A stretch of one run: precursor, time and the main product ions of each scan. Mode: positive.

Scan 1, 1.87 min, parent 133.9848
(78.990 7)
(81.076 4)
(90.952 9)
(93.028 5)
(94.998 5)
(96.999 15)
(103.949 5)
(104.005 20)
(105.000 5)
(106.972 13)
(108.961 6)
(115.048 6)
(115.970 16)
(116.938 5)
(117.922 6)
(120.006 6)
(124.983 22)
(133.985 100)

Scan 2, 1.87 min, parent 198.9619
(81.001 8)
(84.967 38)
(105.940 9)
(129.079 8)
(134.950 21)
(152.960 13)
(155.982 9)
(157.967 10)
(158.973 13)
(170.968 21)
(174.949 13)
(174.977 100)
(175.978 9)
(176.988 16)
(178.023 9)
(188.977 22)
(192.987 42)
(194.996 18)

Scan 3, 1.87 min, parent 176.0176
(79.005 27)
(84.967 85)
(95.013 21)
(97.012 29)
(100.994 25)
(104.003 37)
(106.970 16)
(106.998 45)
(115.046 18)
(120.981 18)
(126.993 19)
(135.948 28)
(138.958 28)
(154.955 16)
(156.967 100)
(158.097 17)
(172.957 26)
(172.971 20)

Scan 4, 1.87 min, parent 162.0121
(84.969 21)
(90.954 13)
(93.027 10)
(95.997 10)
(97.001 26)
(102.973 9)
(104.001 58)
(114.007 16)
(115.948 10)
(115.973 17)
(118.974 10)
(124.982 10)
(133.987 49)
(141.993 10)
(142.991 100)
(143.989 10)
(144.056 10)
(152.954 14)

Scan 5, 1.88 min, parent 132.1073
(76.988 5)
(84.967 100)
(86.086 5)
(86.104 20)
(86.999 4)
(94.995 8)
(97.965 4)
(99.014 5)
(102.977 36)
(105.008 3)
(105.999 14)
(107.000 6)
(115.969 5)
(117.017 5)
(120.987 7)
(122.031 5)
(124.983 4)

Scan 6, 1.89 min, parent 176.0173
(84.967 100)
(88.962 26)
(89.018 10)
(90.954 13)
(97.014 16)
(102.979 16)
(120.986 9)
(131.008 12)
(136.939 11)
(136.959 9)
(138.969 19)
(140.970 10)
(142.007 12)
(148.960 15)
(156.968 49)
(158.010 13)
(158.974 13)
(170.966 10)

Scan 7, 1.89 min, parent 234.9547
(91.047 5)
(102.979 5)
(115.064 6)
(131.978 5)
(154.945 6)
(168.971 5)
(169.939 8)
(170.964 9)
(174.987 7)
(179.974 5)
(186.938 10)
(190.912 5)
(204.947 7)
(208.935 5)
(216.038 5)
(216.942 20)
(217.945 5)
(234.956 100)

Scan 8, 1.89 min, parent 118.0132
(85.992 5)
(91.059 5)
(94.034 10)
(94.996 23)
(96.999 15)
(104.002 100)
(113.007 19)

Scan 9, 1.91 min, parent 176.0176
(74.986 26)
(84.949 32)
(84.966 100)
(90.957 43)
(95.015 43)
(97.002 24)
(97.014 26)
(102.978 65)
(104.037 24)
(106.999 57)
(108.047 25)
(125.006 68)
(128.992 26)
(129.962 24)
(133.985 24)
(138.957 45)
(156.969 74)
(158.971 27)

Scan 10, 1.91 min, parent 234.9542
(119.007 8)
(120.989 6)
(130.942 5)
(153.025 9)
(161.018 6)
(168.931 15)
(169.945 14)
(171.966 5)
(178.928 5)
(195.918 6)
(198.924 13)
(198.937 14)
(201.968 7)
(203.949 13)
(204.952 23)
(207.011 8)
(216.879 5)
(234.955 100)

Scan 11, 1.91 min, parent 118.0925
(74.962 7)
(78.991 7)
(91.061 6)
(94.998 16)
(95.028 10)
(97.003 22)
(104.003 100)
(113.007 8)
(115.009 5)
(118.092 32)

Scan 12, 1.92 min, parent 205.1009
(84.967 18)
(115.061 51)
(117.061 33)
(118.071 95)
(130.067 18)
(132.091 32)
(138.995 16)
(142.067 22)
(143.081 36)
(144.087 92)
(146.065 100)
(159.099 27)
(170.063 39)
(173.991 12)
(182.985 23)
(185.939 17)
(188.078 68)
(189.077 21)

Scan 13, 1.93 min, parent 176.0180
(79.006 17)
(84.967 100)
(90.014 11)
(97.002 19)
(107.000 18)
(116.979 15)
(119.005 12)
(120.986 28)
(128.010 11)
(131.007 11)
(134.948 49)
(135.997 12)
(138.957 33)
(150.018 11)
(152.956 11)
(156.968 38)
(158.973 14)
(170.969 40)

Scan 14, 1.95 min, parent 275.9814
(84.965 31)
(146.018 8)
(172.958 7)
(188.981 8)
(198.931 15)
(200.953 7)
(212.921 10)
(216.927 7)
(219.007 7)
(224.975 7)
(234.956 100)
(235.958 18)
(248.283 8)
(248.949 20)
(252.964 31)
(253.964 11)
(266.954 12)
(272.920 8)

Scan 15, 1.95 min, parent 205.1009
(84.970 16)
(91.061 31)
(117.064 18)
(118.072 100)
(130.073 51)
(132.085 40)
(142.070 29)
(143.078 49)
(144.087 50)
(146.063 61)
(158.988 14)
(159.095 16)
(164.987 18)
(174.992 16)
(175.991 23)
(182.980 17)
(186.972 18)
(188.077 47)

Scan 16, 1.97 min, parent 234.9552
(100.999 13)
(141.962 7)
(167.929 7)
(170.962 6)
(172.960 7)
(176.935 7)
(185.930 14)
(186.940 14)
(188.952 7)
(195.990 7)
(198.941 11)
(203.940 11)
(204.950 10)
(205.133 7)
(216.947 11)
(217.938 8)
(230.912 9)
(234.955 100)

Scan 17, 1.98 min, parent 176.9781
(79.005 22)
(84.968 100)
(97.015 33)
(102.976 23)
(104.004 16)
(106.999 24)
(120.036 15)
(121.980 22)
(125.011 28)
(126.006 17)
(132.013 16)
(134.949 25)
(140.969 28)
(148.020 16)
(149.016 18)
(160.042 17)
(170.965 66)
(174.991 45)

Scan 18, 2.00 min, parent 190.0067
(79.942 11)
(84.967 100)
(86.949 9)
(88.962 11)
(102.978 28)
(115.015 15)
(116.020 8)
(116.981 7)
(120.970 7)
(124.979 8)
(130.972 7)
(141.958 12)
(149.019 10)
(152.957 17)
(166.992 7)
(168.926 7)
(170.965 8)
(174.971 7)

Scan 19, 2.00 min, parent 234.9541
(93.077 9)
(97.000 9)
(102.979 10)
(158.980 9)
(168.930 17)
(169.932 10)
(170.973 9)
(184.952 9)
(185.924 9)
(186.938 16)
(189.040 8)
(198.925 17)
(199.919 9)
(203.946 9)
(204.950 21)
(207.923 8)
(213.920 10)
(234.957 100)

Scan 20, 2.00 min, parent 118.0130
(76.936 4)
(78.993 28)
(85.998 14)
(88.047 7)
(94.998 33)
(104.003 100)
(105.996 4)
(113.004 14)
(115.001 6)

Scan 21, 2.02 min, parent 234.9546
(102.957 6)
(120.988 6)
(133.005 6)
(134.954 7)
(143.007 6)
(150.982 6)
(167.942 8)
(170.954 6)
(186.944 9)
(191.048 6)
(198.918 6)
(201.935 8)
(204.928 6)
(204.949 9)
(216.922 7)
(216.948 8)
(232.938 6)
(234.953 100)

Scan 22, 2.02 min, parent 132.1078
(84.967 100)
(86.105 14)
(86.975 5)
(87.001 10)
(98.031 4)
(98.068 5)
(99.009 5)
(99.026 5)
(102.976 15)
(103.953 6)
(103.999 18)
(104.057 4)
(105.047 5)
(109.998 4)
(120.985 10)
(123.012 7)
(124.931 5)
(124.982 26)

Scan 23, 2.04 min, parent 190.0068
(79.063 10)
(84.967 100)
(102.976 33)
(104.973 8)
(108.961 8)
(110.079 7)
(114.018 15)
(120.088 20)
(121.972 7)
(125.002 10)
(131.863 10)
(131.969 13)
(158.982 12)
(164.991 10)
(168.927 10)
(174.981 8)
(177.937 9)
(178.983 9)

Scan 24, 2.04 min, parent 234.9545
(79.030 7)
(84.966 5)
(88.961 5)
(102.977 7)
(116.988 5)
(150.922 7)
(160.914 5)
(171.043 6)
(183.917 9)
(184.938 5)
(198.930 10)
(201.944 11)
(202.955 6)
(204.952 8)
(205.946 5)
(206.935 5)
(213.929 9)
(234.955 100)

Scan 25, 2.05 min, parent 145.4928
(84.967 11)
(86.999 3)
(96.990 3)
(97.007 6)
(104.003 6)
(115.979 2)
(116.938 3)
(118.051 2)
(124.976 7)
(125.903 2)
(128.052 2)
(133.960 4)
(133.985 33)
(134.953 5)
(134.979 6)
(135.983 3)
(142.991 100)
(143.992 13)

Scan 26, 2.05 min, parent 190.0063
(79.027 9)
(84.967 100)
(97.972 7)
(99.028 11)
(100.973 9)
(103.062 10)
(114.055 11)
(119.002 7)
(120.977 7)
(123.969 7)
(134.944 9)
(137.019 11)
(142.000 14)
(143.077 17)
(160.969 8)
(170.968 9)
(174.974 12)
(182.942 7)

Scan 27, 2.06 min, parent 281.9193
(149.076 6)
(172.959 8)
(185.936 11)
(201.926 9)
(203.945 10)
(206.960 7)
(219.931 7)
(226.939 7)
(234.946 11)
(236.944 7)
(237.892 10)
(245.905 15)
(262.905 7)
(263.862 7)
(263.906 100)
(265.908 9)
(277.906 8)
(281.921 31)

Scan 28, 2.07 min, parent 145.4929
(84.953 2)
(84.967 13)
(94.996 3)
(95.019 4)
(97.004 6)
(100.034 2)
(103.970 2)
(104.002 4)
(106.970 3)
(115.974 5)
(118.071 4)
(133.984 55)
(134.133 2)
(134.180 3)
(134.984 4)
(135.985 2)
(142.990 100)
(143.990 9)

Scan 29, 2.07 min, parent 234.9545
(84.964 16)
(133.070 7)
(135.017 7)
(150.949 7)
(168.937 8)
(185.934 12)
(186.939 8)
(187.941 9)
(188.980 7)
(193.984 10)
(194.934 7)
(198.929 15)
(199.938 9)
(203.946 14)
(216.944 14)
(219.940 10)
(231.936 8)
(234.957 100)

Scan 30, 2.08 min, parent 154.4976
(78.994 10)
(81.041 11)
(97.013 15)
(97.960 14)
(104.002 15)
(108.965 11)
(108.997 12)
(113.011 10)
(124.983 20)
(133.964 11)
(133.985 41)
(134.139 10)
(134.946 18)
(137.007 9)
(137.122 10)
(142.990 100)
(146.974 11)
(152.957 18)

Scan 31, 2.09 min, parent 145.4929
(84.967 4)
(85.994 4)
(94.944 4)
(97.002 11)
(104.003 16)
(110.984 5)
(115.977 7)
(116.971 3)
(124.980 15)
(127.045 5)
(133.985 54)
(134.135 6)
(134.910 3)
(134.949 4)
(140.988 4)
(142.991 100)
(143.153 4)
(143.990 6)

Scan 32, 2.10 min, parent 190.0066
(84.967 100)
(85.974 9)
(93.025 11)
(93.079 8)
(97.003 8)
(101.000 8)
(102.976 24)
(112.993 8)
(119.076 17)
(120.983 20)
(121.970 9)
(146.985 9)
(156.042 10)
(162.975 15)
(170.973 8)
(171.033 10)
(171.968 9)
(173.130 8)

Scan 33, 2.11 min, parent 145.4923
(74.962 6)
(78.995 8)
(84.966 16)
(95.934 7)
(97.002 13)
(100.116 6)
(102.973 6)
(104.005 10)
(106.971 21)
(113.007 7)
(115.974 19)
(124.979 16)
(125.977 9)
(127.046 6)
(133.985 83)
(134.070 6)
(142.945 6)
(142.989 100)

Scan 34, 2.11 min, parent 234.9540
(88.030 8)
(103.026 6)
(137.015 6)
(149.912 7)
(150.020 6)
(168.934 6)
(170.935 6)
(174.988 6)
(186.944 11)
(199.930 7)
(203.942 12)
(204.947 21)
(211.946 6)
(213.928 6)
(216.898 8)
(216.946 25)
(219.937 7)
(234.955 100)

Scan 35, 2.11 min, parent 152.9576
(79.005 95)
(86.012 16)
(88.001 12)
(88.960 13)
(90.954 23)
(92.957 20)
(97.014 69)
(104.002 15)
(115.023 18)
(116.934 22)
(124.075 11)
(125.011 45)
(127.971 15)
(134.004 13)
(134.948 58)
(135.099 17)
(142.989 21)
(152.959 100)

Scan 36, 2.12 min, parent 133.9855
(79.006 7)
(79.057 8)
(80.058 8)
(88.955 6)
(90.957 7)
(94.995 11)
(96.999 6)
(97.018 17)
(104.002 18)
(105.009 11)
(107.074 6)
(113.006 17)
(115.973 26)
(116.936 15)
(123.009 8)
(124.978 18)
(125.953 6)
(133.986 100)

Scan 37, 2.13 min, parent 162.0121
(76.978 7)
(84.968 21)
(90.953 6)
(100.997 7)
(104.001 48)
(112.998 6)
(115.979 6)
(116.972 6)
(118.989 6)
(122.964 6)
(128.991 9)
(133.987 34)
(134.060 6)
(142.989 100)
(143.991 7)
(146.985 6)
(151.994 7)
(152.958 6)

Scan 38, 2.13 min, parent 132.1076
(78.026 6)
(81.000 4)
(84.967 100)
(86.104 8)
(87.104 4)
(88.019 4)
(94.999 4)
(96.049 4)
(102.979 25)
(104.001 17)
(105.996 5)
(112.974 5)
(115.003 4)
(115.978 11)
(116.936 4)
(120.988 4)
(123.009 4)
(124.980 8)

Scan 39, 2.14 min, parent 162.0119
(84.967 43)
(85.988 8)
(97.004 39)
(104.005 16)
(115.014 8)
(115.970 8)
(123.010 8)
(124.977 15)
(133.935 9)
(133.986 34)
(134.116 9)
(134.947 23)
(134.988 11)
(135.022 10)
(142.990 100)
(143.992 17)
(152.957 15)
(159.024 9)

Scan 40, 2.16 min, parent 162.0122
(85.994 7)
(97.002 19)
(98.106 7)
(104.003 16)
(115.973 12)
(117.006 8)
(118.944 7)
(124.989 10)
(132.013 7)
(133.936 9)
(133.984 30)
(134.947 22)
(135.012 7)
(136.958 10)
(138.942 9)
(142.991 100)
(147.003 17)
(154.963 7)

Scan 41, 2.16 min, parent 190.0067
(84.967 100)
(90.952 9)
(102.975 23)
(107.059 8)
(110.957 9)
(120.987 8)
(125.993 14)
(126.033 12)
(131.967 9)
(134.950 9)
(136.957 8)
(139.001 17)
(140.989 9)
(142.001 10)
(143.984 9)
(168.930 11)
(170.969 14)
(176.971 8)

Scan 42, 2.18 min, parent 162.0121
(84.968 32)
(89.068 8)
(90.953 7)
(92.008 7)
(95.000 6)
(97.002 7)
(102.981 7)
(104.003 72)
(118.949 6)
(123.003 9)
(124.981 26)
(133.985 25)
(134.952 8)
(134.990 10)
(135.955 6)
(142.991 100)
(144.086 6)
(151.994 8)

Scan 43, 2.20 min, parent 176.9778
(79.006 88)
(84.965 90)
(88.962 53)
(90.954 61)
(97.014 86)
(102.975 43)
(125.007 91)
(134.139 34)
(134.952 74)
(140.972 63)
(142.978 36)
(151.075 36)
(152.954 53)
(158.975 92)
(167.030 90)
(170.969 100)
(171.988 38)
(172.972 49)

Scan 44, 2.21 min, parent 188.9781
(82.073 12)
(84.967 100)
(90.955 11)
(91.060 16)
(91.955 17)
(98.980 13)
(102.949 9)
(102.978 19)
(104.003 20)
(118.075 21)
(120.087 12)
(120.976 9)
(127.039 10)
(138.996 16)
(141.963 9)
(142.988 20)
(143.079 11)
(146.079 10)

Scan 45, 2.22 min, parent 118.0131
(78.993 13)
(85.991 13)
(94.996 21)
(97.003 15)
(103.975 3)
(104.003 100)
(105.001 12)
(105.997 5)
(113.008 7)

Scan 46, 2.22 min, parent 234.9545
(90.956 12)
(97.998 6)
(116.063 6)
(120.954 7)
(134.956 7)
(136.939 7)
(147.058 7)
(153.976 9)
(162.972 7)
(168.932 17)
(169.938 8)
(171.945 8)
(185.931 8)
(190.970 7)
(198.938 10)
(203.942 14)
(216.940 15)
(234.956 100)

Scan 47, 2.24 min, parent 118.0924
(76.988 10)
(77.985 8)
(78.991 7)
(81.020 11)
(85.038 5)
(93.028 7)
(97.003 33)
(104.002 100)
(104.997 7)
(105.048 7)
(105.999 7)
(113.008 29)
(115.014 16)
(118.092 28)

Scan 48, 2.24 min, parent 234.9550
(86.070 7)
(91.063 7)
(119.066 8)
(138.947 7)
(167.923 13)
(168.927 7)
(170.971 7)
(174.991 9)
(185.047 7)
(185.936 6)
(186.944 15)
(198.930 9)
(201.925 19)
(203.945 17)
(204.954 17)
(212.971 7)
(216.938 11)
(234.959 100)

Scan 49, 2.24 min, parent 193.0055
(84.971 19)
(102.977 10)
(107.056 100)
(111.944 10)
(116.011 13)
(116.064 9)
(123.971 18)
(129.022 12)
(129.984 10)
(134.979 10)
(135.049 37)
(151.980 14)
(153.960 9)
(159.000 21)
(168.928 20)
(170.965 14)
(179.911 8)
(188.972 15)

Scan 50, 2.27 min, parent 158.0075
(79.004 57)
(89.947 19)
(90.957 15)
(92.958 13)
(97.014 87)
(99.018 17)
(104.002 21)
(106.968 12)
(107.000 30)
(113.967 11)
(115.979 12)
(116.980 23)
(124.982 20)
(125.009 39)
(125.967 32)
(130.073 11)
(133.985 46)
(142.990 100)

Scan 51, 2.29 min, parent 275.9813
(82.074 5)
(84.052 12)
(84.087 13)
(84.969 15)
(110.075 6)
(120.086 7)
(127.099 5)
(169.932 7)
(183.918 6)
(201.949 6)
(203.943 15)
(206.989 5)
(212.925 5)
(213.928 7)
(216.945 6)
(230.942 5)
(234.953 100)
(252.963 53)

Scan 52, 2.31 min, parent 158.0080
(79.006 69)
(89.952 18)
(97.015 100)
(100.953 10)
(107.000 60)
(109.003 9)
(114.135 11)
(115.018 11)
(116.076 12)
(125.008 47)
(125.967 22)
(130.086 10)
(133.986 10)
(134.175 14)
(134.951 10)
(135.956 11)
(142.990 55)
(147.033 12)

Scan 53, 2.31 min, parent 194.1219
(79.061 10)
(84.089 6)
(89.045 8)
(93.065 5)
(105.045 5)
(107.055 44)
(114.958 5)
(121.998 8)
(133.032 6)
(135.048 100)
(151.049 8)
(157.028 10)
(170.968 9)
(171.033 8)
(174.983 5)
(178.925 11)
(188.967 8)
(194.120 24)

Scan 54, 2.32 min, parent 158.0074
(79.004 65)
(88.963 9)
(90.954 27)
(94.999 7)
(97.014 100)
(103.999 7)
(106.999 13)
(111.047 9)
(113.033 7)
(118.038 8)
(120.986 8)
(125.007 31)
(125.968 9)
(130.072 7)
(133.986 21)
(135.000 7)
(142.988 32)
(144.990 8)

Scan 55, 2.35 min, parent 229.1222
(81.043 9)
(84.051 100)
(84.088 15)
(86.103 27)
(97.977 11)
(108.964 16)
(116.077 11)
(118.093 21)
(127.014 16)
(129.115 11)
(136.958 16)
(163.947 13)
(174.117 11)
(174.990 9)
(176.989 14)
(183.122 10)
(186.966 16)
(210.012 11)

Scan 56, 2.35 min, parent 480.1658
(76.030 37)
(81.041 100)
(84.052 86)
(84.089 65)
(86.105 40)
(91.061 11)
(95.058 14)
(110.076 42)
(116.023 13)
(129.108 34)
(130.055 18)
(130.112 11)
(136.080 18)
(142.039 17)
(162.027 21)
(177.039 11)
(179.053 20)
(308.094 25)

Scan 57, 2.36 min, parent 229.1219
(84.052 100)
(84.087 9)
(85.035 9)
(86.104 24)
(90.954 17)
(97.014 8)
(110.077 9)
(115.094 7)
(116.078 19)
(118.949 14)
(125.960 9)
(126.102 7)
(131.980 7)
(160.086 8)
(181.953 9)
(183.115 13)
(186.962 9)
(229.122 15)

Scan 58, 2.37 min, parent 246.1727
(84.052 8)
(84.088 32)
(84.969 5)
(85.035 100)
(85.094 5)
(86.105 8)
(86.990 5)
(91.062 12)
(110.078 6)
(116.084 6)
(122.067 5)
(138.975 5)
(153.000 6)
(159.033 7)
(177.080 5)
(213.151 5)
(217.266 5)
(246.172 17)

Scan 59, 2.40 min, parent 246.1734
(84.051 2)
(84.088 11)
(85.036 100)
(86.038 7)
(86.103 16)
(95.065 3)
(130.072 2)
(144.109 5)
(187.102 4)
(246.174 16)

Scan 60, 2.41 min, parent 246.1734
(84.088 12)
(85.035 100)
(86.039 5)
(86.104 13)
(110.079 2)
(187.100 5)
(246.174 11)

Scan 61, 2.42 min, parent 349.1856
(83.067 6)
(84.050 7)
(84.087 22)
(86.103 25)
(91.060 7)
(94.073 4)
(95.067 5)
(110.078 14)
(120.088 17)
(129.107 10)
(130.070 7)
(132.087 7)
(139.078 4)
(153.071 5)
(160.096 4)
(177.021 5)
(347.169 4)
(349.185 100)

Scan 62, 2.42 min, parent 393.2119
(83.066 3)
(84.051 10)
(84.088 32)
(86.104 22)
(87.107 5)
(88.046 4)
(91.061 4)
(93.053 4)
(95.068 4)
(102.066 3)
(103.060 8)
(104.117 5)
(110.078 24)
(120.087 9)
(127.095 3)
(129.107 13)
(162.100 3)
(393.212 100)

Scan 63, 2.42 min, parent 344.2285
(81.050 12)
(84.050 19)
(84.088 83)
(85.032 14)
(85.090 19)
(86.104 100)
(95.067 14)
(107.055 16)
(110.077 42)
(120.085 36)
(121.092 24)
(123.119 11)
(129.111 18)
(130.070 14)
(132.017 12)
(175.127 12)
(217.135 15)
(326.117 15)

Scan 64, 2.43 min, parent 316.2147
(79.061 6)
(80.058 11)
(81.079 54)
(82.081 7)
(84.088 70)
(85.075 5)
(86.104 21)
(87.051 12)
(95.066 9)
(95.094 12)
(102.098 100)
(105.050 7)
(110.077 13)
(115.045 11)
(120.086 13)
(123.123 21)
(128.113 10)
(316.213 13)

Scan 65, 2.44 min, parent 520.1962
(76.029 17)
(81.041 30)
(84.053 29)
(84.088 100)
(85.074 12)
(86.104 77)
(87.063 10)
(88.046 10)
(91.061 14)
(93.077 10)
(102.060 11)
(110.077 51)
(120.085 21)
(129.108 35)
(130.055 12)
(135.086 19)
(162.028 10)
(201.126 10)

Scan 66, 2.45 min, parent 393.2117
(76.031 10)
(83.059 9)
(84.052 35)
(84.088 49)
(85.094 9)
(86.103 41)
(88.047 11)
(103.059 10)
(105.077 9)
(110.078 53)
(120.089 47)
(129.106 27)
(130.058 9)
(132.085 11)
(136.085 8)
(143.085 8)
(185.101 9)
(393.211 100)

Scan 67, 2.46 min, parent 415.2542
(81.078 19)
(83.069 19)
(84.052 30)
(84.088 100)
(86.104 80)
(95.068 11)
(99.050 18)
(105.082 11)
(110.076 32)
(120.086 38)
(123.123 15)
(125.005 13)
(129.109 12)
(136.065 22)
(145.058 20)
(184.076 18)
(202.113 24)
(413.168 11)

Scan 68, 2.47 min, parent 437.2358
(81.042 11)
(84.052 25)
(84.088 75)
(86.104 51)
(88.045 8)
(95.068 8)
(103.059 8)
(110.078 45)
(112.091 11)
(115.092 8)
(120.086 39)
(127.092 8)
(129.108 30)
(147.048 12)
(200.140 7)
(301.133 8)
(309.077 9)
(437.240 100)

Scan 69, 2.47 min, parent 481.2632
(81.039 8)
(84.054 9)
(84.088 37)
(86.104 39)
(88.046 8)
(95.068 5)
(102.060 5)
(110.077 17)
(112.092 5)
(120.087 10)
(129.107 17)
(155.124 5)
(159.094 5)
(167.087 7)
(184.076 10)
(201.127 6)
(479.247 7)
(481.262 100)

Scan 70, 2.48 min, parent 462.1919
(76.029 96)
(79.062 27)
(83.056 33)
(84.052 95)
(84.088 52)
(86.104 100)
(86.997 21)
(110.077 32)
(116.023 16)
(120.087 30)
(130.053 19)
(136.081 17)
(139.118 48)
(142.037 27)
(162.026 23)
(173.131 15)
(179.052 28)
(184.076 15)

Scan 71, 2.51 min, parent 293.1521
(79.061 14)
(85.036 9)
(87.002 12)
(93.053 35)
(93.078 13)
(95.072 11)
(97.049 22)
(97.072 9)
(116.954 9)
(121.046 100)
(137.052 14)
(139.055 82)
(187.088 9)
(206.078 12)
(222.109 9)
(231.058 10)
(241.041 17)
(293.148 49)

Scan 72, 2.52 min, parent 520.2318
(76.029 25)
(81.039 16)
(84.052 74)
(84.088 62)
(86.103 100)
(88.030 15)
(91.063 12)
(93.077 14)
(95.053 13)
(105.074 16)
(110.078 70)
(116.023 24)
(120.085 20)
(129.107 39)
(130.055 12)
(155.085 12)
(179.051 13)
(209.105 13)

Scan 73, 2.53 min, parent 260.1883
(83.057 10)
(84.053 10)
(84.088 35)
(84.970 9)
(85.036 100)
(86.089 9)
(86.103 14)
(91.065 9)
(122.074 9)
(129.077 11)
(130.068 15)
(142.073 12)
(152.957 10)
(202.015 9)
(215.108 14)
(222.037 9)
(242.023 9)
(252.967 10)

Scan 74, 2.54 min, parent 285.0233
(80.059 11)
(84.053 3)
(92.056 100)
(93.061 8)
(108.050 81)
(109.053 3)
(110.067 17)
(120.061 5)
(120.087 2)
(130.022 6)
(156.017 23)
(184.079 4)
(208.136 4)
(215.128 2)
(219.046 3)
(222.129 2)
(285.024 5)

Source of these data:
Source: Mus musculus
Acquired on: impact
Time: 8 weeks post-infection
Treatment: uninfected control
Extract: aqueous (50% methanol)
Material: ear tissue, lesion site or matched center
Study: Leishmania major ear infection Apr 2017
Keywords: cutaneous leishmaniasis, ear
Repository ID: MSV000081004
